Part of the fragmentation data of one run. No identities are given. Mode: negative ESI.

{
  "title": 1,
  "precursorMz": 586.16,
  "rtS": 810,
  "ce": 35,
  "mz_array": [568.20, 567.27, 542.10, 526.13, 498.17, 495.93, 482.20, 452.14, 424.15, 412.17, 406.11, 396.16, 395.27, 394.10, 378.15, 334.03, 316.04, 304.04, 285.99, 262.13, 199.92, 190.94],
  "intensity_array": [41, 4, 20, 24, 34, 18, 55, 83, 38, 5, 42, 69, 12, 4, 5, 16, 8, 100, 4, 3, 37, 17]
}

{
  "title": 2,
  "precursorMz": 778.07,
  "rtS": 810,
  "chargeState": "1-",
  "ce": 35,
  "mz_array": [760.47, 759.43, 734.47, 713.65, 658.46, 651.69, 648.61, 615.08, 587.13, 446.32],
  "intensity_array": [75, 38, 99, 87, 100, 47, 45, 25, 95, 20]
}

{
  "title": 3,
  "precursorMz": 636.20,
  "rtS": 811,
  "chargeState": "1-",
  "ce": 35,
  "mz_array": [618.25, 617.31, 591.29, 589.55, 575.09, 555.59, 549.17, 548.23, 538.26, 532.26, 509.93, 489.89, 474.36, 468.06, 467.10, 455.27, 444.24, 409.20, 401.35, 383.25, 382.52, 190.97],
  "intensity_array": [5, 5, 25, 3, 2, 2, 2, 2, 5, 2, 1, 2, 2, 1, 2, 2, 2, 2, 2, 5, 10, 100]
}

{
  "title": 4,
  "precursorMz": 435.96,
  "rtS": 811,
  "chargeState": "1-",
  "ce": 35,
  "mz_array": [417.98, 417.35, 400.01, 392.00, 373.84, 348.10, 345.77, 331.87, 329.64, 328.05, 314.12, 303.93, 301.87, 289.92, 287.96, 285.87, 284.06, 258.00, 243.91, 213.93, 199.88, 155.96],
  "intensity_array": [67, 3, 3, 35, 3, 2, 17, 100, 9, 2, 1, 2, 43, 3, 7, 6, 2, 61, 5, 4, 14, 1]
}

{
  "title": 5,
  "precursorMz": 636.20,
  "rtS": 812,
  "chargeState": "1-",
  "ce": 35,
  "mz_array": [619.24, 609.43, 593.67, 577.37, 565.34, 539.29, 507.06, 474.52, 459.21, 447.35, 445.13, 443.97, 433.95, 430.63, 415.80, 414.33, 410.45, 345.94, 323.39, 322.25, 313.42, 191.03],
  "intensity_array": [100, 23, 15, 14, 20, 9, 16, 16, 8, 7, 41, 7, 44, 13, 7, 30, 39, 7, 16, 12, 20, 38]
}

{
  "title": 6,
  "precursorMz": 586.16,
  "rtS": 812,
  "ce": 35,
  "mz_array": [568.05, 542.13, 526.10, 498.06, 495.96, 482.07, 466.16, 452.02, 436.08, 424.09, 412.22, 406.13, 405.46, 396.11, 394.99, 378.16, 334.02, 316.06, 304.01, 286.06, 199.99, 191.03],
  "intensity_array": [39, 11, 25, 24, 10, 45, 6, 68, 3, 30, 4, 41, 3, 58, 3, 5, 11, 7, 100, 3, 35, 10]
}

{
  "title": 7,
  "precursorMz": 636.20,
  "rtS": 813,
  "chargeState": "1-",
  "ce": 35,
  "mz_array": [618.22, 617.03, 591.74, 591.12, 589.11, 546.35, 545.22, 520.46, 443.07, 383.30, 382.66, 381.95, 190.96],
  "intensity_array": [2, 1, 2, 4, 1, 1, 1, 1, 1, 1, 11, 1, 100]
}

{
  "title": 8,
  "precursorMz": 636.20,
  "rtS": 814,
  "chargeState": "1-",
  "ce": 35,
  "mz_array": [619.40, 618.74, 593.22, 592.55, 577.42, 539.20, 521.42, 497.51, 488.95, 475.03, 445.08, 444.10, 409.20, 385.02, 382.98, 381.79, 380.21, 373.21, 341.14, 323.12, 192.09, 191.10],
  "intensity_array": [61, 27, 18, 48, 20, 43, 21, 13, 35, 14, 100, 32, 13, 22, 15, 21, 38, 12, 21, 38, 52, 60]
}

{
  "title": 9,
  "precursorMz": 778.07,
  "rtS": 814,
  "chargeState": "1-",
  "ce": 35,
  "mz_array": [760.42, 733.40, 728.31, 712.35, 687.48, 677.54, 652.72, 648.51, 642.98, 638.42, 615.49, 597.31, 586.54, 556.47, 555.02, 551.11, 536.31, 521.05, 494.97, 435.26, 328.08, 254.22],
  "intensity_array": [35, 63, 100, 28, 34, 50, 34, 12, 15, 20, 17, 18, 13, 17, 17, 14, 13, 14, 50, 27, 14, 17]
}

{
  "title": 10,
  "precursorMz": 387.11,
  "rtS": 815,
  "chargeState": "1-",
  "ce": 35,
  "mz_array": [341.15, 161.07],
  "intensity_array": [100, 3]
}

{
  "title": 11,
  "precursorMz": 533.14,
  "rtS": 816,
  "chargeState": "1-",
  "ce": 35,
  "mz_array": [514.13, 489.06, 472.06, 460.48, 453.34, 449.00, 444.18, 443.40, 442.25, 435.09, 407.12, 406.12, 404.13, 402.90, 385.08, 364.47, 263.00, 262.37, 251.07, 227.35, 191.14, 172.11],
  "intensity_array": [100, 12, 19, 14, 15, 13, 9, 20, 12, 12, 40, 42, 15, 12, 20, 12, 9, 15, 20, 12, 61, 19]
}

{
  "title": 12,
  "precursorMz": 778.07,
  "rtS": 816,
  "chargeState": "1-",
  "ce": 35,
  "mz_array": [760.36, 759.29, 748.51, 746.54, 742.40, 733.01, 687.38, 679.33, 673.09, 645.52, 642.47, 634.54, 629.39, 614.90, 585.97, 579.54, 574.32, 565.51, 539.28, 495.46, 472.35, 436.04],
  "intensity_array": [61, 90, 18, 12, 11, 19, 38, 58, 32, 11, 33, 16, 74, 97, 100, 32, 14, 23, 30, 12, 11, 25]
}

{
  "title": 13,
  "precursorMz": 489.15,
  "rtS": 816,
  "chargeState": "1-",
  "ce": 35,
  "mz_array": [471.28, 470.30, 459.09, 453.17, 444.50, 441.45, 429.15, 413.17, 402.34, 400.92, 397.94, 393.93, 374.29, 369.22, 356.95, 342.01, 340.92, 282.10, 257.14, 199.15, 191.00, 146.91],
  "intensity_array": [5, 7, 1, 2, 2, 1, 2, 3, 1, 23, 1, 1, 2, 1, 15, 1, 7, 1, 1, 2, 2, 100]
}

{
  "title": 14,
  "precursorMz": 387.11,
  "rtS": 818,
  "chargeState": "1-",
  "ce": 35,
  "mz_array": [341.17, 160.95],
  "intensity_array": [100, 3]
}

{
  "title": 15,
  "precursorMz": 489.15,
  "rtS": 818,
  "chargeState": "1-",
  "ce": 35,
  "mz_array": [472.54, 471.43, 470.37, 459.56, 445.52, 444.30, 400.98, 399.17, 393.27, 382.18, 366.33, 359.40, 357.01, 319.23, 312.88, 309.18, 298.94, 273.86, 264.35, 255.77, 210.22, 146.95],
  "intensity_array": [1, 7, 5, 2, 4, 1, 8, 4, 5, 2, 3, 2, 12, 1, 1, 3, 4, 1, 1, 2, 1, 100]
}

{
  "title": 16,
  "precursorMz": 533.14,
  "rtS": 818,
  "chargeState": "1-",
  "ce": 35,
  "mz_array": [514.47, 497.35, 472.91, 471.17, 461.06, 443.45, 442.38, 434.88, 432.45, 429.17, 407.63, 406.30, 403.07, 385.13, 364.79, 356.24, 354.75, 345.47, 340.63, 313.54, 224.15, 190.89],
  "intensity_array": [17, 15, 23, 11, 6, 7, 11, 22, 7, 12, 5, 44, 20, 8, 7, 18, 5, 5, 13, 5, 6, 100]
}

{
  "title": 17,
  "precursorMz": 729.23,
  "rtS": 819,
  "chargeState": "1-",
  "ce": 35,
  "mz_array": [710.26, 708.10, 698.46, 684.25, 631.47, 630.34, 612.73, 604.95, 566.77, 537.11, 527.80, 512.32, 494.47, 481.38, 476.54, 458.14, 387.09, 385.27, 378.00, 367.09, 341.12, 326.28],
  "intensity_array": [28, 40, 21, 18, 31, 46, 22, 23, 33, 24, 52, 30, 20, 35, 20, 18, 100, 51, 18, 22, 28, 18]
}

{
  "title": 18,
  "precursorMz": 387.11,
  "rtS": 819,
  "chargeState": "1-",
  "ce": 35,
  "mz_array": [341.14, 160.99],
  "intensity_array": [100, 3]
}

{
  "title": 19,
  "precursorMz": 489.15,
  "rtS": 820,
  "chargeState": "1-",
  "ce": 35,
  "mz_array": [471.24, 445.37, 444.15, 427.97, 412.30, 401.95, 400.83, 399.14, 394.39, 357.01, 313.01, 299.10, 294.78, 147.03, 146.02],
  "intensity_array": [3, 1, 2, 2, 2, 1, 5, 2, 1, 8, 1, 2, 2, 100, 5]
}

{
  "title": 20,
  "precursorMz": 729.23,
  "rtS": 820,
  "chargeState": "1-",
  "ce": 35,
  "mz_array": [711.45, 696.32, 669.25, 638.65, 631.12, 630.29, 625.34, 614.70, 609.59, 585.55, 575.29, 566.11, 542.98, 535.90, 512.16, 494.25, 475.30, 464.85, 387.23, 386.20, 368.93, 251.55],
  "intensity_array": [51, 24, 21, 38, 26, 67, 11, 15, 23, 21, 16, 51, 13, 33, 15, 48, 12, 9, 100, 56, 29, 12]
}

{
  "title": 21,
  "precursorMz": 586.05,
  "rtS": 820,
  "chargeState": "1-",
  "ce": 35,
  "mz_array": [568.11, 567.49, 542.07, 526.18, 498.14, 496.12, 482.18, 481.20, 466.11, 452.05, 436.13, 424.00, 412.06, 406.07, 396.10, 395.19, 378.12, 333.92, 315.94, 304.03, 257.97, 200.00],
  "intensity_array": [36, 6, 10, 44, 27, 16, 53, 4, 7, 66, 4, 35, 6, 39, 66, 5, 6, 15, 8, 100, 4, 31]
}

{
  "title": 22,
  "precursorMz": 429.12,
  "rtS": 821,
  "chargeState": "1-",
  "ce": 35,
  "mz_array": [383.18, 341.18, 179.10, 161.03],
  "intensity_array": [2, 100, 2, 6]
}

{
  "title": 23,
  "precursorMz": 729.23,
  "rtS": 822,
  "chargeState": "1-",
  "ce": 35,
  "mz_array": [711.42, 709.73, 708.72, 683.22, 669.41, 630.42, 598.28, 572.52, 557.81, 512.29, 473.19, 447.29, 439.44, 387.09, 386.23, 366.45, 325.04, 298.20, 289.40, 279.50, 253.13, 251.09],
  "intensity_array": [18, 17, 48, 11, 14, 100, 11, 11, 16, 21, 10, 14, 14, 88, 46, 11, 23, 11, 14, 12, 11, 24]
}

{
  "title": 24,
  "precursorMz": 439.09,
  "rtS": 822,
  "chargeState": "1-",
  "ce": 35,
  "mz_array": [421.10, 408.03, 403.06, 394.23, 393.11, 374.26, 350.29, 349.23, 341.21, 337.20, 335.06, 333.95, 323.25, 319.10, 318.05, 277.16, 274.10, 259.10, 250.64, 179.03, 161.12, 127.89],
  "intensity_array": [64, 5, 25, 5, 26, 7, 5, 4, 94, 4, 6, 4, 3, 7, 8, 54, 4, 100, 4, 19, 22, 3]
}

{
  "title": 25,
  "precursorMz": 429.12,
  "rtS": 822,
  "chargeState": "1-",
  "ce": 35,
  "mz_array": [383.23, 341.16, 178.95, 160.94],
  "intensity_array": [2, 100, 3, 4]
}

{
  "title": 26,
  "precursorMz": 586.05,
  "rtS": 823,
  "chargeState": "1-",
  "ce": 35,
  "mz_array": [568.08, 542.26, 526.18, 498.04, 496.17, 482.21, 466.08, 452.16, 436.10, 424.01, 412.17, 406.04, 395.98, 394.10, 378.19, 334.11, 316.03, 303.94, 285.97, 261.98, 199.97, 191.04],
  "intensity_array": [35, 8, 40, 27, 10, 49, 4, 65, 3, 33, 5, 32, 68, 4, 8, 10, 6, 100, 5, 2, 32, 3]
}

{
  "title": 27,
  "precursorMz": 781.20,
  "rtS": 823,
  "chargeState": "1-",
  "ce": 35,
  "mz_array": [765.57, 762.51, 751.47, 750.69, 737.53, 722.26, 721.18, 690.57, 682.63, 677.00, 666.42, 651.36, 643.23, 634.23, 633.19, 619.52, 590.40, 577.39, 490.30, 488.29, 439.15, 354.28],
  "intensity_array": [40, 78, 22, 100, 10, 18, 10, 58, 25, 14, 53, 27, 13, 64, 11, 9, 46, 10, 19, 17, 35, 14]
}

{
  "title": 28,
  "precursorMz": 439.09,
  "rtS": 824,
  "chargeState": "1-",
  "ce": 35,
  "mz_array": [420.98, 403.06, 395.88, 394.40, 393.17, 392.39, 379.18, 341.16, 334.92, 332.95, 331.24, 322.87, 321.01, 319.38, 289.36, 277.14, 258.98, 241.14, 221.28, 198.28, 178.93, 160.97],
  "intensity_array": [69, 31, 5, 17, 18, 8, 27, 79, 12, 6, 4, 8, 13, 4, 4, 23, 100, 5, 5, 6, 16, 10]
}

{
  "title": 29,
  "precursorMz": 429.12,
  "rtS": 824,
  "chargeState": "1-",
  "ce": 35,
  "mz_array": [383.15, 341.15, 178.93, 161.03],
  "intensity_array": [2, 100, 3, 5]
}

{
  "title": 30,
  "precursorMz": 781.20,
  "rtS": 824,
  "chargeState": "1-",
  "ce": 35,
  "mz_array": [763.41, 762.50, 750.54, 736.34, 731.08, 707.41, 691.71, 690.27, 683.60, 669.10, 666.20, 651.49, 645.51, 632.30, 601.32, 600.65, 475.56, 463.56, 438.53, 386.51, 371.30, 272.88],
  "intensity_array": [50, 100, 67, 56, 22, 11, 51, 20, 9, 35, 15, 30, 8, 11, 11, 9, 14, 18, 9, 45, 11, 12]
}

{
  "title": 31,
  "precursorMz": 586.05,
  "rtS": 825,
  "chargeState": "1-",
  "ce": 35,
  "mz_array": [568.20, 542.21, 526.19, 525.55, 498.18, 495.95, 482.14, 481.51, 466.23, 452.15, 436.13, 424.03, 412.13, 406.09, 396.20, 395.30, 378.09, 334.04, 316.00, 304.07, 199.98, 191.07],
  "intensity_array": [41, 11, 38, 4, 22, 11, 52, 5, 8, 69, 5, 31, 10, 38, 51, 10, 6, 13, 10, 100, 36, 4]
}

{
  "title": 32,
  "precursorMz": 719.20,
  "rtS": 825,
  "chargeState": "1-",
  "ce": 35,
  "mz_array": [701.51, 700.54, 659.38, 658.06, 640.86, 631.40, 629.47, 592.55, 557.09, 555.02, 550.15, 530.41, 527.13, 436.32, 435.25, 395.13, 377.23, 341.15, 322.97, 297.28, 290.01, 275.18],
  "intensity_array": [5, 21, 6, 12, 3, 4, 2, 3, 8, 6, 4, 4, 9, 2, 5, 5, 100, 3, 2, 2, 5, 10]
}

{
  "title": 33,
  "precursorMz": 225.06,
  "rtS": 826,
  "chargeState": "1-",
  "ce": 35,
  "mz_array": [178.92],
  "intensity_array": [100]
}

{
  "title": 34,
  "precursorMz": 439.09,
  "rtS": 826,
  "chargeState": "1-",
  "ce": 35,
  "mz_array": [421.20, 403.98, 402.97, 402.02, 395.27, 394.35, 393.04, 379.34, 361.18, 348.08, 341.26, 335.21, 333.95, 316.16, 280.86, 277.02, 259.07, 241.86, 221.01, 178.93, 160.80, 149.14],
  "intensity_array": [70, 9, 52, 5, 8, 7, 19, 6, 7, 5, 100, 14, 6, 5, 7, 48, 90, 9, 5, 22, 25, 9]
}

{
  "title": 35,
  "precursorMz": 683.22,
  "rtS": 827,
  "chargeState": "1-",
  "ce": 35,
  "mz_array": [665.40, 638.48, 595.26, 567.40, 523.40, 522.53, 503.00, 341.16],
  "intensity_array": [4, 2, 1, 1, 1, 1, 2, 100]
}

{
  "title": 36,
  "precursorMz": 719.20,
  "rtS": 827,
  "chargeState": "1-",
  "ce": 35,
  "mz_array": [700.71, 688.08, 659.13, 658.19, 630.78, 629.94, 629.22, 621.44, 617.22, 593.10, 556.16, 555.27, 540.14, 509.42, 467.12, 453.89, 436.23, 395.17, 377.26, 376.32, 341.16, 283.12],
  "intensity_array": [12, 9, 18, 25, 6, 9, 12, 15, 5, 7, 25, 6, 9, 9, 6, 7, 11, 5, 100, 17, 10, 7]
}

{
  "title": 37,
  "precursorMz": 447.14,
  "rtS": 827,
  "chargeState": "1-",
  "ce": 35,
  "mz_array": [429.24, 428.63, 402.52, 400.45, 343.22, 341.06, 330.70, 329.12],
  "intensity_array": [100, 8, 2, 3, 1, 3, 1, 2]
}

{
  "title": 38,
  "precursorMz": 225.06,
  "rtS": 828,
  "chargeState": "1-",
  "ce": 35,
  "mz_array": [178.92],
  "intensity_array": [100]
}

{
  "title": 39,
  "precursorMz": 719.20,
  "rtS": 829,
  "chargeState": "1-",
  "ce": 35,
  "mz_array": [701.29, 675.04, 665.12, 621.07, 604.18, 593.24, 589.21, 556.21, 554.79, 539.22, 484.38, 394.71, 377.19, 376.24, 375.55, 345.89, 341.39, 332.94, 327.96, 286.29, 272.92, 241.39],
  "intensity_array": [17, 17, 8, 7, 9, 10, 8, 22, 14, 20, 8, 14, 100, 22, 19, 9, 38, 14, 14, 15, 12, 16]
}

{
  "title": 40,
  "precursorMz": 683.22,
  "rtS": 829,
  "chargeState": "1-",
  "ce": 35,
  "mz_array": [665.27, 603.36, 567.22, 478.23, 341.21],
  "intensity_array": [2, 1, 2, 1, 100]
}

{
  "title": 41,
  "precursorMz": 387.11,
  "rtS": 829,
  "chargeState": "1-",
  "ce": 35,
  "mz_array": [370.32, 342.18, 341.30],
  "intensity_array": [2, 100, 9]
}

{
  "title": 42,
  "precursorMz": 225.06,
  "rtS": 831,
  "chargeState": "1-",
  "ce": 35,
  "mz_array": [178.92],
  "intensity_array": [100]
}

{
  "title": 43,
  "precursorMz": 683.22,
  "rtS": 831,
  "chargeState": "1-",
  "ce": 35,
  "mz_array": [665.29, 621.28, 603.39, 341.24],
  "intensity_array": [3, 1, 1, 100]
}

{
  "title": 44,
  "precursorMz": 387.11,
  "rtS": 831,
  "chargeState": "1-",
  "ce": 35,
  "mz_array": [342.07],
  "intensity_array": [100]
}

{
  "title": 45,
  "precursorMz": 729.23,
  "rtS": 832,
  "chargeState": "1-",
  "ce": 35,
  "mz_array": [711.35, 693.36, 670.28, 667.26, 632.42, 631.43, 623.86, 605.29, 583.66, 568.83, 567.97, 566.86, 538.33, 527.20, 524.41, 513.43, 512.18, 500.43, 450.08, 401.19, 387.36, 386.39],
  "intensity_array": [100, 34, 10, 8, 44, 12, 15, 10, 14, 14, 17, 41, 8, 23, 45, 19, 59, 60, 10, 36, 36, 22]
}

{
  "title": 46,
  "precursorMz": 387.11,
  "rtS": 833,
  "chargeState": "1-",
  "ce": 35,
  "mz_array": [369.85, 342.24, 341.34, 300.00, 298.01, 161.08],
  "intensity_array": [2, 100, 8, 1, 1, 1]
}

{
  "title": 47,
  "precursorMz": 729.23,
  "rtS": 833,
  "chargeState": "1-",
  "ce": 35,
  "mz_array": [712.61, 711.65, 693.33, 656.21, 640.54, 627.92, 582.28, 573.46, 567.85, 514.67, 513.37, 512.29, 490.15, 421.05, 387.52, 375.84, 325.34, 306.15],
  "intensity_array": [6, 23, 6, 7, 100, 6, 8, 15, 12, 11, 45, 22, 12, 5, 34, 6, 8, 12]
}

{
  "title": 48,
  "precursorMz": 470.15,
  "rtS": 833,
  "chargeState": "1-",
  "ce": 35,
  "mz_array": [354.82, 341.22, 262.88, 187.90, 178.99, 161.05],
  "intensity_array": [2, 100, 1, 1, 6, 6]
}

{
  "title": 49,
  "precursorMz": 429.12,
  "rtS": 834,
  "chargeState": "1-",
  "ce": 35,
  "mz_array": [342.09, 341.14, 251.11, 179.03, 161.02],
  "intensity_array": [5, 100, 1, 2, 5]
}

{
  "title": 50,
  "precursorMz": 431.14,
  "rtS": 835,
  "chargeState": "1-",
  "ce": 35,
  "mz_array": [342.21, 341.14, 178.96, 161.07],
  "intensity_array": [2, 100, 2, 5]
}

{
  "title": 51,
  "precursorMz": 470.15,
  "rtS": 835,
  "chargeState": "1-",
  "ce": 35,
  "mz_array": [341.19, 323.10, 308.19, 262.75, 178.97, 160.99],
  "intensity_array": [100, 2, 1, 1, 10, 8]
}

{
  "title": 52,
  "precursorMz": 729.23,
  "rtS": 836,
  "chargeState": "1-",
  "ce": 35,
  "mz_array": [711.77, 711.14, 693.30, 685.51, 670.23, 669.44, 667.54, 666.03, 640.58, 589.32, 568.00, 550.43, 538.22, 524.68, 513.37, 512.33, 503.85, 494.52, 385.16, 384.45, 348.29, 283.26],
  "intensity_array": [45, 22, 15, 18, 10, 35, 16, 26, 15, 62, 27, 19, 16, 11, 32, 100, 22, 33, 26, 36, 17, 14]
}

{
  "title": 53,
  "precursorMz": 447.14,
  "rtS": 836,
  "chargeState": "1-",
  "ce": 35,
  "mz_array": [429.16, 417.41, 415.82, 410.65, 402.84, 401.28, 387.20, 384.05, 378.32, 363.28, 361.06, 359.02, 342.94, 342.26, 341.00, 305.22, 299.19, 267.10, 250.19, 221.02, 209.17],
  "intensity_array": [100, 5, 7, 6, 7, 8, 1, 2, 3, 1, 8, 7, 3, 6, 6, 2, 1, 8, 1, 2, 2]
}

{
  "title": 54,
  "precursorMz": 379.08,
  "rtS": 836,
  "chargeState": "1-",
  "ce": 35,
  "mz_array": [343.24, 342.06, 341.22, 333.19, 280.98, 217.00, 161.06, 143.09],
  "intensity_array": [13, 5, 100, 2, 1, 7, 5, 2]
}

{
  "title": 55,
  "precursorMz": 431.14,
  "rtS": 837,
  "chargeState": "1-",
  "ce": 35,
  "mz_array": [342.21, 341.14, 179.02, 161.05],
  "intensity_array": [1, 100, 2, 5]
}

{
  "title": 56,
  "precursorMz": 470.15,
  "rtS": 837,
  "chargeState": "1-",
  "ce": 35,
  "mz_array": [341.14, 308.20, 289.24, 179.02, 161.02],
  "intensity_array": [100, 1, 1, 9, 7]
}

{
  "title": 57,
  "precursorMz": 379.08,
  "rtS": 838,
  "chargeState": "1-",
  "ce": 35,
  "mz_array": [343.11, 342.15, 341.14, 318.06, 217.03, 215.99, 215.10, 198.84, 180.00, 178.98, 161.94, 161.05],
  "intensity_array": [10, 64, 100, 2, 10, 4, 5, 1, 1, 3, 2, 5]
}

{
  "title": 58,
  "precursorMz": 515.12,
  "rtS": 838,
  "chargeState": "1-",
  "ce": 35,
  "mz_array": [496.83, 477.15, 469.06, 431.21, 425.27, 395.01, 354.15, 341.31, 335.20, 172.87, 170.96, 155.02],
  "intensity_array": [1, 2, 100, 17, 6, 2, 2, 4, 1, 61, 1, 1]
}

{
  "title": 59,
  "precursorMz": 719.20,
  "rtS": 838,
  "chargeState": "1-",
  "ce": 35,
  "mz_array": [712.33, 703.54, 702.76, 688.47, 685.37, 671.49, 660.26, 631.12, 630.35, 612.24, 591.98, 573.22, 556.27, 505.55, 463.14, 457.05, 438.76, 379.18, 378.48, 377.29, 365.28, 319.32],
  "intensity_array": [6, 12, 100, 7, 12, 16, 4, 10, 13, 10, 35, 10, 18, 7, 6, 11, 4, 36, 12, 12, 7, 5]
}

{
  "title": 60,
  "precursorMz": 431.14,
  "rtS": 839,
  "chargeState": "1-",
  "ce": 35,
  "mz_array": [342.21, 341.15, 179.00, 161.05],
  "intensity_array": [15, 100, 1, 4]
}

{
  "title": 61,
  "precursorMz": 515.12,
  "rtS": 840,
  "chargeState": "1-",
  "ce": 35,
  "mz_array": [497.39, 496.28, 469.60, 468.96, 455.46, 442.48, 431.16, 424.86, 412.45, 408.96, 395.25, 390.96, 387.22, 383.33, 349.19, 341.11, 307.05, 288.84, 172.94],
  "intensity_array": [1, 1, 1, 100, 2, 2, 13, 4, 1, 2, 1, 2, 2, 1, 2, 4, 1, 1, 61]
}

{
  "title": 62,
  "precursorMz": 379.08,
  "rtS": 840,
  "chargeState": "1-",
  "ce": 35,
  "mz_array": [343.25, 342.16, 341.16, 217.07, 215.98, 215.05, 199.05, 179.03, 161.04],
  "intensity_array": [9, 36, 100, 7, 1, 2, 1, 4, 5]
}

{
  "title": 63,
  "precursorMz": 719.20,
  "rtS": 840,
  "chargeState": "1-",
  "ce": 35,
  "mz_array": [702.36, 688.26, 684.56, 677.47, 675.03, 671.31, 661.14, 631.45, 559.26, 528.51, 503.30, 463.15, 438.93, 379.21, 378.40, 377.36, 342.51, 341.43, 320.13, 301.23, 284.86, 274.94],
  "intensity_array": [30, 17, 32, 26, 16, 7, 6, 12, 13, 8, 10, 10, 14, 5, 100, 77, 7, 8, 8, 19, 6, 5]
}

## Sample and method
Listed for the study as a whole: food metagenome, blank sample
Instrument: LTQ-FT (Thermo Fisher Scientific)
This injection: organism: food metagenome; food: Lactic acid bacteria beverages
Project: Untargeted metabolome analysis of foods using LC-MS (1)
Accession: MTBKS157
